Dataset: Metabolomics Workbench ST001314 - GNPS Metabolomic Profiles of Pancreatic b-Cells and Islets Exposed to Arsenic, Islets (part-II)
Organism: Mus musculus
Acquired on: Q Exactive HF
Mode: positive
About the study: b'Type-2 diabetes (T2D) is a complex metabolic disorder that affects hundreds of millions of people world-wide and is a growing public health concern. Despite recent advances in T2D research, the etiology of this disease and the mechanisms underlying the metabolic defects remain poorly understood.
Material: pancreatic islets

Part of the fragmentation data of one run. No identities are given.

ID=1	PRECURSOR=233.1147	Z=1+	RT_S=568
|mass|intensity|
|:-:|:-:|
|84.960|0.059|
|171.006|0.103|
|172.951|0.092|
|175.002|0.112|
|186.966|0.060|
|189.017|0.215|
|201.020|0.130|
|205.009|0.296|
|219.028|0.715|
|233.117|1.000|
END

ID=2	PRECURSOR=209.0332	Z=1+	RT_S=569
|mass|intensity|
|:-:|:-:|
|83.049|0.049|
|84.960|1.000|
|98.987|0.074|
|102.970|0.164|
|120.981|0.045|
|144.991|0.122|
|162.999|0.324|
|177.011|0.048|
END

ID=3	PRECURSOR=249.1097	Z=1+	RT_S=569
|mass|intensity|
|:-:|:-:|
|84.960|0.509|
|165.048|0.800|
|203.023|0.432|
|204.986|0.630|
|205.984|0.375|
|220.908|1.000|
|221.034|0.369|
|234.957|0.465|
|235.001|0.432|
|235.996|0.400|
END

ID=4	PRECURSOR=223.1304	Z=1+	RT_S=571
|mass|intensity|
|:-:|:-:|
|84.960|0.266|
|145.966|0.189|
|149.962|0.109|
|162.996|0.101|
|163.030|0.120|
|163.976|0.179|
|177.965|0.335|
|191.104|0.372|
|195.979|0.090|
|223.132|1.000|
END

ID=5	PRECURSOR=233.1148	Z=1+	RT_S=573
|mass|intensity|
|:-:|:-:|
|84.960|0.051|
|171.008|0.043|
|172.951|0.051|
|175.001|0.095|
|187.002|0.041|
|189.017|0.158|
|201.020|0.069|
|205.010|0.224|
|219.028|0.466|
|233.115|1.000|
END

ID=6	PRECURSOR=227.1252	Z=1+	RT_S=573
|mass|intensity|
|:-:|:-:|
|84.960|0.594|
|90.977|1.000|
|168.926|0.168|
|182.990|0.238|
|186.936|0.193|
|195.100|0.417|
|203.938|0.278|
|209.113|0.288|
|213.003|0.169|
|227.128|0.646|
END

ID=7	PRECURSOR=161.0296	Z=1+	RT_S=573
|mass|intensity|
|:-:|:-:|
|96.938|0.218|
|113.019|0.158|
|115.015|1.000|
|127.035|0.432|
|129.030|0.950|
|132.958|0.252|
|133.025|0.222|
|146.973|0.183|
|146.993|0.170|
|159.013|0.284|
END

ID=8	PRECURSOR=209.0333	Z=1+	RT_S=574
|mass|intensity|
|:-:|:-:|
|84.960|1.000|
|98.987|0.066|
|102.970|0.146|
|144.991|0.123|
|162.999|0.339|
|177.008|0.051|
|181.008|0.041|
END

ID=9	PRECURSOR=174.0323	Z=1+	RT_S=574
|mass|intensity|
|:-:|:-:|
|98.959|0.166|
|114.964|0.082|
|117.966|0.070|
|131.981|0.102|
|132.081|0.102|
|145.997|0.070|
|159.015|0.106|
|160.014|1.000|
|161.010|0.391|
|174.031|0.065|
END

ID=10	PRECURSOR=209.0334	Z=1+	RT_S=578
|mass|intensity|
|:-:|:-:|
|84.960|1.000|
|98.986|0.072|
|102.970|0.154|
|144.991|0.135|
|163.001|0.339|
|177.009|0.050|
|181.011|0.042|
END

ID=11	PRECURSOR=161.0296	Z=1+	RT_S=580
|mass|intensity|
|:-:|:-:|
|96.938|0.209|
|113.019|0.141|
|114.948|0.144|
|115.015|1.000|
|127.035|0.442|
|129.030|0.923|
|132.959|0.224|
|133.025|0.210|
|146.974|0.183|
|159.013|0.235|
END

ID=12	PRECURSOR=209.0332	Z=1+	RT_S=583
|mass|intensity|
|:-:|:-:|
|84.960|1.000|
|98.986|0.090|
|102.970|0.086|
|144.990|0.167|
|162.999|0.238|
END

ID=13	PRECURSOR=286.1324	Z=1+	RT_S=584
|mass|intensity|
|:-:|:-:|
|254.106|0.308|
|272.116|1.000|
|273.120|0.051|
|286.132|0.069|
END

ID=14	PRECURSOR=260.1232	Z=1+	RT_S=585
|mass|intensity|
|:-:|:-:|
|168.925|0.193|
|183.912|0.105|
|185.928|0.199|
|186.935|0.171|
|203.938|0.371|
|204.944|0.058|
|213.960|0.291|
|227.932|0.086|
|231.970|0.245|
|260.122|1.000|
END

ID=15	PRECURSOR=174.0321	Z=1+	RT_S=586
|mass|intensity|
|:-:|:-:|
|98.959|0.176|
|114.964|0.081|
|117.966|0.074|
|131.981|0.106|
|132.081|0.097|
|145.997|0.076|
|159.015|0.109|
|160.014|1.000|
|161.010|0.394|
|174.031|0.074|
END

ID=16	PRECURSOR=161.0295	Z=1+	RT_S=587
|mass|intensity|
|:-:|:-:|
|96.938|0.219|
|113.019|0.136|
|114.948|0.133|
|115.014|1.000|
|127.035|0.444|
|129.030|0.972|
|132.958|0.233|
|133.025|0.180|
|146.974|0.175|
|159.013|0.201|
END

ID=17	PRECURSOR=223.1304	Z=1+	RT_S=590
|mass|intensity|
|:-:|:-:|
|84.960|0.477|
|145.966|0.452|
|149.022|0.225|
|149.961|0.221|
|163.028|0.226|
|163.976|0.418|
|167.043|0.284|
|177.964|0.764|
|191.022|0.261|
|191.104|1.000|
END

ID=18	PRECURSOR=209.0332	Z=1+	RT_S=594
|mass|intensity|
|:-:|:-:|
|84.960|1.000|
|98.987|0.078|
|102.970|0.137|
|144.990|0.137|
|162.999|0.328|
|177.011|0.054|
|181.006|0.042|
END

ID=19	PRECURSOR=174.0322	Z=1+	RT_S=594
|mass|intensity|
|:-:|:-:|
|98.959|0.184|
|114.964|0.081|
|117.966|0.065|
|131.982|0.109|
|132.081|0.098|
|145.998|0.068|
|157.998|0.063|
|159.015|0.115|
|160.014|1.000|
|161.010|0.397|
END

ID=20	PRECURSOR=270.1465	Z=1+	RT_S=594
|mass|intensity|
|:-:|:-:|
|84.959|0.200|
|200.915|0.055|
|210.898|0.073|
|228.909|0.100|
|238.109|0.190|
|242.040|0.121|
|254.104|0.063|
|256.122|1.000|
|256.903|0.059|
|270.143|0.293|
END

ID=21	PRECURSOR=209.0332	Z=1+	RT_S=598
|mass|intensity|
|:-:|:-:|
|84.960|1.000|
|98.986|0.077|
|102.970|0.140|
|144.990|0.138|
|162.999|0.331|
|177.010|0.045|
END

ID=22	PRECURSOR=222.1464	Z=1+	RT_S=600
|mass|intensity|
|:-:|:-:|
|84.960|0.284|
|102.970|0.052|
|143.971|0.053|
|162.995|0.067|
|163.028|0.115|
|191.026|0.079|
|191.104|0.115|
|204.066|0.139|
|208.957|0.062|
|222.149|1.000|
END

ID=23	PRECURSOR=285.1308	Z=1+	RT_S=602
|mass|intensity|
|:-:|:-:|
|84.960|1.000|
|137.058|0.323|
|155.068|0.269|
|220.111|0.217|
|238.947|0.786|
|242.931|0.542|
|253.077|0.255|
|256.122|0.413|
|256.882|0.461|
|258.137|0.459|
END

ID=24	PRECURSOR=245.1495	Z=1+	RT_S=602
|mass|intensity|
|:-:|:-:|
|157.097|0.098|
|183.912|0.576|
|199.943|0.164|
|201.923|0.287|
|203.937|0.126|
|213.959|0.201|
|217.954|0.376|
|219.933|0.084|
|231.969|0.176|
|245.151|1.000|
END

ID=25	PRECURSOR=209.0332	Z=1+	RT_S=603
|mass|intensity|
|:-:|:-:|
|84.960|1.000|
|98.986|0.058|
|102.970|0.142|
|120.981|0.042|
|144.990|0.114|
|162.999|0.322|
|177.010|0.056|
|181.007|0.043|
END

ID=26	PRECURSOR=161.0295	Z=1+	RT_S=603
|mass|intensity|
|:-:|:-:|
|96.937|0.212|
|113.019|0.159|
|114.948|0.133|
|115.014|1.000|
|127.034|0.416|
|129.030|0.909|
|132.958|0.223|
|133.025|0.194|
|146.974|0.176|
|159.013|0.217|
END

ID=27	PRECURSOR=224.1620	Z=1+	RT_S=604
|mass|intensity|
|:-:|:-:|
|90.948|0.186|
|105.935|0.152|
|145.967|0.433|
|149.960|0.204|
|163.977|0.509|
|177.964|0.711|
|177.995|0.209|
|195.972|0.181|
|210.950|0.143|
|224.165|1.000|
END

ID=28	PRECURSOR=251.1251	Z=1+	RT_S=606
|mass|intensity|
|:-:|:-:|
|98.984|0.192|
|188.969|0.238|
|192.964|0.102|
|205.011|0.117|
|206.980|0.634|
|218.980|0.200|
|219.052|0.129|
|220.996|0.078|
|236.991|0.439|
|251.124|1.000|
END

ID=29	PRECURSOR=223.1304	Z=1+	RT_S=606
|mass|intensity|
|:-:|:-:|
|84.960|0.320|
|90.947|0.133|
|145.967|0.305|
|149.961|0.147|
|163.029|0.162|
|163.977|0.388|
|177.964|0.441|
|191.023|0.135|
|191.103|0.277|
|223.133|1.000|
END

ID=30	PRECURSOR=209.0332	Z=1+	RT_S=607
|mass|intensity|
|:-:|:-:|
|84.960|1.000|
|98.987|0.052|
|102.970|0.166|
|144.990|0.108|
|162.999|0.317|
|177.008|0.056|
|181.008|0.042|
END

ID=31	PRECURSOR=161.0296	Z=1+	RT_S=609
|mass|intensity|
|:-:|:-:|
|96.937|0.206|
|113.019|0.154|
|114.948|0.164|
|115.014|1.000|
|127.034|0.454|
|129.030|0.953|
|132.958|0.235|
|133.025|0.185|
|146.973|0.192|
|159.013|0.220|
END

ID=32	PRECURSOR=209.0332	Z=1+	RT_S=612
|mass|intensity|
|:-:|:-:|
|84.960|1.000|
|98.987|0.068|
|102.970|0.156|
|144.990|0.130|
|162.999|0.318|
|177.009|0.053|
|181.007|0.041|
END

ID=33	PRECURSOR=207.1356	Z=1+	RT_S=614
|mass|intensity|
|:-:|:-:|
|84.960|0.359|
|98.960|0.407|
|142.950|0.218|
|146.968|0.213|
|160.960|0.469|
|164.978|0.179|
|165.008|0.152|
|178.957|0.387|
|192.968|0.292|
|207.137|1.000|
END

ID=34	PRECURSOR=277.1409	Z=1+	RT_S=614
|mass|intensity|
|:-:|:-:|
|84.960|0.025|
|123.042|0.056|
|165.051|0.029|
|203.064|0.135|
|203.103|0.020|
|235.036|0.141|
|245.075|0.038|
|262.929|0.019|
|263.067|0.025|
|277.142|1.000|
END

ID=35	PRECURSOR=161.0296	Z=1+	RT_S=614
|mass|intensity|
|:-:|:-:|
|96.938|0.188|
|113.019|0.135|
|114.948|0.131|
|115.015|1.000|
|127.035|0.401|
|129.030|0.920|
|132.958|0.226|
|133.025|0.199|
|146.973|0.189|
|159.013|0.177|
END

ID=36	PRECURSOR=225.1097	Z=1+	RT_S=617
|mass|intensity|
|:-:|:-:|
|84.960|0.150|
|132.903|0.182|
|132.959|0.082|
|146.969|0.086|
|160.955|0.100|
|164.979|0.080|
|178.966|0.164|
|193.123|0.129|
|210.951|0.166|
|225.107|1.000|
END

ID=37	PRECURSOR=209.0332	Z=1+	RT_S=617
|mass|intensity|
|:-:|:-:|
|84.960|1.000|
|98.986|0.056|
|102.970|0.152|
|120.981|0.042|
|144.990|0.103|
|162.998|0.286|
|177.010|0.049|
END

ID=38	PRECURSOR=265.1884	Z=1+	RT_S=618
|mass|intensity|
|:-:|:-:|
|84.960|0.055|
|190.985|0.071|
|202.983|0.151|
|206.979|0.047|
|220.996|0.295|
|232.925|0.122|
|232.995|0.076|
|250.939|0.060|
|251.006|0.153|
|265.192|1.000|
END

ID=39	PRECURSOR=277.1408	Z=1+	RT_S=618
|mass|intensity|
|:-:|:-:|
|84.960|0.061|
|123.042|0.050|
|165.049|0.041|
|203.063|0.275|
|231.054|0.051|
|235.036|0.299|
|245.074|0.112|
|262.930|0.036|
|263.064|0.043|
|277.141|1.000|
END

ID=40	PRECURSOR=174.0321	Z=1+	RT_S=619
|mass|intensity|
|:-:|:-:|
|98.959|0.237|
|114.964|0.084|
|117.966|0.080|
|131.982|0.103|
|132.081|0.128|
|159.015|0.106|
|160.014|1.000|
|160.963|0.078|
|161.010|0.391|
|174.032|0.083|
END

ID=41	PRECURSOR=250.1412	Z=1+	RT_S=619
|mass|intensity|
|:-:|:-:|
|98.984|0.110|
|188.968|0.129|
|205.014|0.069|
|205.985|0.064|
|206.980|0.374|
|217.984|0.043|
|218.980|0.129|
|220.995|0.048|
|236.991|0.278|
|250.144|1.000|
END

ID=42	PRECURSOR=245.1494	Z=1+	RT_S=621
|mass|intensity|
|:-:|:-:|
|157.097|0.100|
|183.912|0.508|
|199.943|0.161|
|201.922|0.233|
|203.938|0.114|
|213.959|0.164|
|217.954|0.313|
|231.050|0.077|
|231.969|0.160|
|245.151|1.000|
END

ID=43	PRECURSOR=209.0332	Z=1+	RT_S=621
|mass|intensity|
|:-:|:-:|
|84.960|1.000|
|98.987|0.063|
|102.970|0.150|
|144.991|0.106|
|163.000|0.324|
|177.010|0.053|
|181.006|0.040|
END

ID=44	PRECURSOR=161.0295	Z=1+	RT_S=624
|mass|intensity|
|:-:|:-:|
|96.938|0.202|
|113.019|0.133|
|114.948|0.154|
|115.015|1.000|
|127.034|0.426|
|129.030|0.997|
|132.958|0.216|
|133.025|0.200|
|146.973|0.188|
|159.013|0.192|
END

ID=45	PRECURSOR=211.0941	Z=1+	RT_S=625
|mass|intensity|
|:-:|:-:|
|80.948|0.137|
|84.960|0.221|
|123.042|0.130|
|132.904|0.134|
|150.969|0.126|
|153.055|0.218|
|179.105|0.220|
|181.048|0.284|
|196.998|0.198|
|211.092|1.000|
END

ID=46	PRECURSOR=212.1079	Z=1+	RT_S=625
|mass|intensity|
|:-:|:-:|
|83.022|0.312|
|84.960|0.918|
|88.953|0.366|
|134.997|0.288|
|153.054|0.548|
|168.974|0.536|
|180.134|0.419|
|181.050|0.508|
|198.987|1.000|
|212.107|0.996|
END

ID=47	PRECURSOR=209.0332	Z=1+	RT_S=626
|mass|intensity|
|:-:|:-:|
|84.960|1.000|
|98.986|0.072|
|102.970|0.138|
|144.990|0.145|
|162.999|0.322|
|177.008|0.050|
END

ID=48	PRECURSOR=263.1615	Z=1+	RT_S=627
|mass|intensity|
|:-:|:-:|
|84.960|0.271|
|174.900|0.048|
|192.910|0.065|
|203.099|0.041|
|216.950|0.112|
|231.091|0.145|
|234.962|0.141|
|248.903|0.055|
|249.101|0.205|
|263.165|1.000|
END

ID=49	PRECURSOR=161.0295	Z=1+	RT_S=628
|mass|intensity|
|:-:|:-:|
|96.938|0.199|
|113.019|0.159|
|114.948|0.138|
|115.015|1.000|
|127.035|0.445|
|129.030|0.965|
|132.958|0.227|
|133.025|0.189|
|146.974|0.184|
|159.013|0.195|
END

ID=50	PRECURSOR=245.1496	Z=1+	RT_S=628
|mass|intensity|
|:-:|:-:|
|157.097|0.108|
|183.912|0.559|
|198.988|0.082|
|199.943|0.172|
|201.922|0.280|
|203.937|0.128|
|213.959|0.198|
|217.954|0.327|
|231.970|0.172|
|245.150|1.000|
END

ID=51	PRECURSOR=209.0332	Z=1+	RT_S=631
|mass|intensity|
|:-:|:-:|
|84.960|1.000|
|98.986|0.059|
|102.970|0.157|
|120.981|0.044|
|144.990|0.107|
|162.998|0.317|
|177.012|0.057|
|181.006|0.041|
END

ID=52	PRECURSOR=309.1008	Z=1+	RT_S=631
|mass|intensity|
|:-:|:-:|
|84.960|0.728|
|102.970|0.070|
|137.045|0.198|
|207.138|0.366|
|218.867|0.101|
|262.927|0.169|
|263.905|0.081|
|277.143|0.211|
|280.941|0.082|
|291.091|1.000|
END

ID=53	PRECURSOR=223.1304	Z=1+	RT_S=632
|mass|intensity|
|:-:|:-:|
|84.960|0.288|
|145.966|0.375|
|149.961|0.185|
|163.028|0.150|
|163.977|0.409|
|177.964|0.505|
|177.994|0.162|
|191.024|0.147|
|191.104|0.249|
|223.133|1.000|
END

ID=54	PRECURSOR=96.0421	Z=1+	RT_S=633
|mass|intensity|
|:-:|:-:|
|68.049|0.068|
|69.045|0.110|
|96.044|1.000|
END

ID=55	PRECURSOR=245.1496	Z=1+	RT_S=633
|mass|intensity|
|:-:|:-:|
|157.097|0.099|
|183.912|0.450|
|199.943|0.127|
|201.922|0.237|
|203.059|0.096|
|203.938|0.110|
|213.959|0.164|
|217.954|0.292|
|231.970|0.157|
|245.150|1.000|
END

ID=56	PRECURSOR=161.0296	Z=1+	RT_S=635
|mass|intensity|
|:-:|:-:|
|96.938|0.203|
|113.019|0.144|
|114.948|0.139|
|115.015|1.000|
|127.035|0.451|
|129.030|0.984|
|132.958|0.225|
|133.025|0.214|
|146.973|0.183|
|159.013|0.161|
END

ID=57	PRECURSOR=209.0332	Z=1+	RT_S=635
|mass|intensity|
|:-:|:-:|
|84.960|1.000|
|98.986|0.057|
|102.970|0.158|
|144.991|0.125|
|162.999|0.327|
|177.011|0.055|
END

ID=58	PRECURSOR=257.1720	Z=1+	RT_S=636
|mass|intensity|
|:-:|:-:|
|84.960|0.393|
|193.120|0.281|
|200.917|0.164|
|210.951|0.416|
|214.934|0.147|
|216.913|0.187|
|225.146|0.962|
|228.962|0.147|
|242.929|1.000|
|257.172|0.692|
END

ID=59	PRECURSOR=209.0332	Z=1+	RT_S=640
|mass|intensity|
|:-:|:-:|
|84.960|1.000|
|98.986|0.062|
|102.970|0.162|
|120.981|0.044|
|144.990|0.114|
|162.999|0.321|
|177.010|0.052|
|181.007|0.041|
END

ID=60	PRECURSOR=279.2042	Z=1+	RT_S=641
|mass|intensity|
|:-:|:-:|
|84.959|0.255|
|149.023|0.140|
|158.927|0.264|
|176.937|0.125|
|186.922|0.146|
|204.933|0.190|
|214.917|0.198|
|232.928|1.000|
|250.938|0.519|
|265.102|0.112|
END

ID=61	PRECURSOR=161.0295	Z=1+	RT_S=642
|mass|intensity|
|:-:|:-:|
|96.938|0.182|
|113.019|0.158|
|114.948|0.126|
|115.015|1.000|
|127.035|0.449|
|129.030|0.953|
|132.959|0.195|
|133.025|0.207|
|146.971|0.167|
|159.013|0.137|
END

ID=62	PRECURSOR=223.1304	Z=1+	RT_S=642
|mass|intensity|
|:-:|:-:|
|84.960|0.402|
|145.966|0.497|
|149.961|0.216|
|163.028|0.283|
|163.977|0.460|
|177.964|0.637|
|191.022|0.180|
|191.104|0.284|
|195.977|0.164|
|223.133|1.000|
END

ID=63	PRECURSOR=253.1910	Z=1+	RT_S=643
|mass|intensity|
|:-:|:-:|
|68.049|0.045|
|70.065|0.615|
|116.070|0.554|
|138.128|0.856|
|190.159|0.229|
|218.154|0.074|
|224.939|0.043|
|225.043|0.068|
|235.183|0.044|
|253.193|1.000|
END

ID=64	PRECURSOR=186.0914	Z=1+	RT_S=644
|mass|intensity|
|:-:|:-:|
|88.953|0.156|
|108.959|0.135|
|113.019|0.465|
|123.003|0.155|
|139.943|0.146|
|140.940|0.249|
|141.014|1.000|
|155.029|0.120|
|172.993|0.230|
|186.092|0.958|
END

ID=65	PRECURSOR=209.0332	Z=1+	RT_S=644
|mass|intensity|
|:-:|:-:|
|84.960|1.000|
|98.987|0.064|
|102.970|0.142|
|144.990|0.109|
|162.999|0.311|
|177.010|0.051|
END

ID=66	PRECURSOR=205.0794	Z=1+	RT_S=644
|mass|intensity|
|:-:|:-:|
|96.963|0.376|
|140.952|0.235|
|145.967|0.488|
|158.963|0.470|
|163.977|0.420|
|164.040|0.463|
|177.957|0.893|
|190.996|1.000|
|191.972|0.870|
|205.079|0.976|
END

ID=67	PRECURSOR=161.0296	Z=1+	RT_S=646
|mass|intensity|
|:-:|:-:|
|96.938|0.184|
|113.019|0.154|
|114.948|0.133|
|115.014|1.000|
|127.035|0.427|
|129.030|0.915|
|132.958|0.211|
|133.025|0.195|
|146.971|0.160|
|159.013|0.128|
END

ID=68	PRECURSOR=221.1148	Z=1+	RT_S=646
|mass|intensity|
|:-:|:-:|
|84.960|0.230|
|90.977|0.751|
|106.086|0.311|
|144.081|0.094|
|170.084|0.171|
|175.028|0.135|
|180.035|0.150|
|192.987|0.093|
|203.063|1.000|
|221.115|0.447|
END

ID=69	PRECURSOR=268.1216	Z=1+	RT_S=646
|mass|intensity|
|:-:|:-:|
|84.959|0.278|
|90.976|0.448|
|222.898|0.387|
|222.970|0.117|
|225.288|0.122|
|236.160|0.121|
|240.908|0.506|
|253.918|0.161|
|254.926|0.120|
|268.124|1.000|
END

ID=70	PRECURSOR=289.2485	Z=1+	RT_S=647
|mass|intensity|
|:-:|:-:|
|60.081|0.903|
|84.960|0.294|
|90.977|0.797|
|220.934|0.360|
|224.919|0.140|
|242.928|1.000|
|243.094|0.154|
|257.109|0.248|
|260.938|0.253|
|275.120|0.109|
END

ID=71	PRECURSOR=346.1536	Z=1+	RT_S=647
|mass|intensity|
|:-:|:-:|
|268.123|0.247|
|286.133|1.000|
|287.134|0.041|
|300.151|0.077|
|304.144|0.164|
|315.113|0.080|
END

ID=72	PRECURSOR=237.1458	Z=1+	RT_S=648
|mass|intensity|
|:-:|:-:|
|84.960|0.175|
|179.106|0.371|
|190.996|0.340|
|192.964|0.452|
|204.965|0.258|
|205.013|0.211|
|206.981|0.149|
|208.960|0.260|
|222.974|0.677|
|237.148|1.000|
END

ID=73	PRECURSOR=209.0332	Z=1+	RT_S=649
|mass|intensity|
|:-:|:-:|
|84.960|1.000|
|98.986|0.060|
|102.970|0.116|
|135.081|0.070|
|144.990|0.143|
|162.999|0.252|
|177.008|0.046|
END

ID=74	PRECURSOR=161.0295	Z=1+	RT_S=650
|mass|intensity|
|:-:|:-:|
|96.937|0.183|
|113.019|0.149|
|114.948|0.122|
|115.015|1.000|
|127.034|0.435|
|129.030|0.921|
|132.958|0.182|
|133.025|0.173|
|146.971|0.146|
|147.041|0.141|
END

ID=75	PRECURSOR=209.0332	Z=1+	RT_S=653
|mass|intensity|
|:-:|:-:|
|84.960|1.000|
|98.986|0.045|
|102.970|0.155|
|135.080|0.041|
|144.990|0.088|
|162.997|0.274|
|177.010|0.047|
|181.004|0.040|
END

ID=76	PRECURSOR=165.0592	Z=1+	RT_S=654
|mass|intensity|
|:-:|:-:|
|84.960|1.000|
|102.970|0.160|
|104.948|0.093|
|106.964|0.096|
|116.986|0.065|
|120.020|0.106|
|120.981|0.055|
|121.016|0.050|
|134.996|0.079|
END

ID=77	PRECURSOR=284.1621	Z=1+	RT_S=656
|mass|intensity|
|:-:|:-:|
|84.960|0.131|
|238.946|0.108|
|250.110|0.042|
|252.129|0.139|
|255.880|0.043|
|256.881|0.068|
|268.123|0.072|
|270.137|1.000|
|270.203|0.052|
|284.162|0.203|
END

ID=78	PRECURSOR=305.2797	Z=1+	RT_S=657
|mass|intensity|
|:-:|:-:|
|60.081|1.000|
|84.960|0.286|
|90.977|0.110|
|205.006|0.172|
|213.081|0.259|
|231.092|0.249|
|254.988|0.140|
|259.085|0.142|
|273.102|0.261|
|291.938|0.189|
END

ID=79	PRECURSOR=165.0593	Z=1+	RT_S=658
|mass|intensity|
|:-:|:-:|
|84.960|1.000|
|102.970|0.164|
|104.948|0.085|
|106.964|0.088|
|116.986|0.068|
|120.020|0.104|
|120.981|0.057|
|121.016|0.050|
|134.996|0.078|
END

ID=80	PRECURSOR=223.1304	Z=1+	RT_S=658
|mass|intensity|
|:-:|:-:|
|84.959|0.396|
|145.966|0.505|
|149.961|0.242|
|163.977|0.521|
|177.964|0.595|
|177.995|0.221|
|191.024|0.209|
|191.102|0.242|
|195.978|0.217|
|223.132|1.000|
END

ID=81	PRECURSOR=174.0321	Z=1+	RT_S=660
|mass|intensity|
|:-:|:-:|
|98.959|0.285|
|114.964|0.091|
|131.982|0.114|
|132.081|0.132|
|145.998|0.071|
|159.015|0.111|
|160.014|1.000|
|160.962|0.076|
|161.010|0.377|
|174.032|0.089|
END

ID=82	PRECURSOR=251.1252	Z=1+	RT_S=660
|mass|intensity|
|:-:|:-:|
|98.984|0.456|
|188.969|0.336|
|192.962|0.156|
|205.008|0.245|
|206.979|1.000|
|207.978|0.085|
|218.981|0.287|
|219.055|0.187|
|220.992|0.134|
|236.992|0.670|
END

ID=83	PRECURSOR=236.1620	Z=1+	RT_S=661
|mass|intensity|
|:-:|:-:|
|84.960|0.112|
|189.047|0.136|
|190.997|0.149|
|191.063|0.122|
|192.072|0.111|
|192.963|0.193|
|204.068|0.120|
|208.962|0.105|
|222.975|0.306|
|236.164|1.000|
END

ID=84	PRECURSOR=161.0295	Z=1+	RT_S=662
|mass|intensity|
|:-:|:-:|
|96.937|0.181|
|113.019|0.138|
|114.948|0.130|
|115.015|0.965|
|127.035|0.435|
|129.030|1.000|
|132.958|0.193|
|133.025|0.196|
|146.972|0.163|
|147.041|0.124|
END

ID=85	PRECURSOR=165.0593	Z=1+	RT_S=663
|mass|intensity|
|:-:|:-:|
|84.960|1.000|
|102.970|0.154|
|104.948|0.095|
|106.964|0.099|
|116.986|0.063|
|120.020|0.109|
|120.981|0.056|
|121.016|0.049|
|134.996|0.077|
END

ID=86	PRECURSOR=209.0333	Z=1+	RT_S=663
|mass|intensity|
|:-:|:-:|
|84.960|1.000|
|98.986|0.059|
|102.970|0.131|
|144.991|0.127|
|162.999|0.275|
|177.010|0.043|
END

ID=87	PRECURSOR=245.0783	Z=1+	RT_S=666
|mass|intensity|
|:-:|:-:|
|157.097|0.129|
|171.005|0.204|
|183.912|0.506|
|199.942|0.159|
|201.922|0.236|
|203.938|0.123|
|213.958|0.168|
|217.954|0.285|
|231.971|0.174|
|245.081|1.000|
END

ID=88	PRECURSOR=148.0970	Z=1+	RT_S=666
|mass|intensity|
|:-:|:-:|
|84.960|1.000|
|102.970|0.162|
|120.981|0.041|
END

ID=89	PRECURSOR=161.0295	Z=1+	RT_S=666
|mass|intensity|
|:-:|:-:|
|96.937|0.184|
|113.019|0.149|
|114.948|0.133|
|115.014|1.000|
|127.034|0.442|
|129.030|0.973|
|132.958|0.188|
|133.025|0.205|
|146.971|0.155|
|147.041|0.133|
END

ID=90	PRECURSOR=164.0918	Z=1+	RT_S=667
|mass|intensity|
|:-:|:-:|
|72.937|0.234|
|88.968|0.257|
|90.948|0.281|
|99.935|0.383|
|104.963|1.000|
|117.946|0.494|
|119.019|0.642|
|122.974|0.222|
|132.958|0.244|
|150.969|0.271|
END

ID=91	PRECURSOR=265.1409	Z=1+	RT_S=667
|mass|intensity|
|:-:|:-:|
|84.960|0.077|
|187.064|0.172|
|202.986|0.106|
|205.074|1.000|
|219.090|0.155|
|220.995|0.229|
|223.085|0.349|
|232.926|0.117|
|232.999|0.070|
|251.005|0.128|
END

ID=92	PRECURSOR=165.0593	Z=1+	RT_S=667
|mass|intensity|
|:-:|:-:|
|84.960|1.000|
|102.970|0.160|
|104.948|0.100|
|106.964|0.099|
|116.986|0.070|
|120.020|0.104|
|120.981|0.053|
|121.016|0.052|
|134.996|0.078|
END

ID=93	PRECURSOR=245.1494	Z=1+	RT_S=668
|mass|intensity|
|:-:|:-:|
|157.097|0.112|
|183.912|0.370|
|198.985|0.064|
|199.943|0.123|
|201.922|0.176|
|203.937|0.087|
|213.958|0.110|
|217.954|0.244|
|231.970|0.114|
|245.150|1.000|
END

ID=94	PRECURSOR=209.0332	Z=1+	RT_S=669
|mass|intensity|
|:-:|:-:|
|84.960|1.000|
|98.987|0.061|
|102.970|0.149|
|144.990|0.117|
|162.998|0.311|
|177.009|0.054|
END

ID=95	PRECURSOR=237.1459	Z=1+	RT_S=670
|mass|intensity|
|:-:|:-:|
|84.960|0.080|
|90.977|0.063|
|190.953|0.062|
|190.998|0.116|
|192.964|0.165|
|204.973|0.082|
|205.013|0.089|
|208.959|0.134|
|222.975|0.267|
|237.149|1.000|
END

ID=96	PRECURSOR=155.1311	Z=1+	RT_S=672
|mass|intensity|
|:-:|:-:|
|60.081|0.102|
|95.008|0.053|
|99.003|0.105|
|106.943|0.113|
|108.959|0.109|
|113.019|1.000|
|123.003|0.085|
|127.034|0.113|
|141.013|0.555|
END

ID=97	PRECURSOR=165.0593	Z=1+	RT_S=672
|mass|intensity|
|:-:|:-:|
|84.960|1.000|
|102.970|0.154|
|104.948|0.107|
|106.964|0.103|
|116.986|0.070|
|120.020|0.115|
|120.981|0.051|
|121.016|0.054|
|134.996|0.074|
END

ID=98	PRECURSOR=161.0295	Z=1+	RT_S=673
|mass|intensity|
|:-:|:-:|
|96.938|0.181|
|113.019|0.146|
|114.948|0.123|
|115.015|1.000|
|127.035|0.431|
|129.030|0.975|
|132.958|0.185|
|133.025|0.194|
|146.972|0.167|
|147.041|0.133|
END

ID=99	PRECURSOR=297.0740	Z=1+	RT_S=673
|mass|intensity|
|:-:|:-:|
|80.948|0.050|
|84.959|0.127|
|140.959|0.086|
|184.949|0.831|
|224.922|0.046|
|240.907|0.047|
|250.899|0.058|
|253.865|0.066|
|268.912|0.085|
|297.073|1.000|
END

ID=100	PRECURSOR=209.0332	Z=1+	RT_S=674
|mass|intensity|
|:-:|:-:|
|84.960|1.000|
|98.987|0.062|
|102.970|0.138|
|144.990|0.097|
|162.998|0.281|
|177.008|0.049|
END
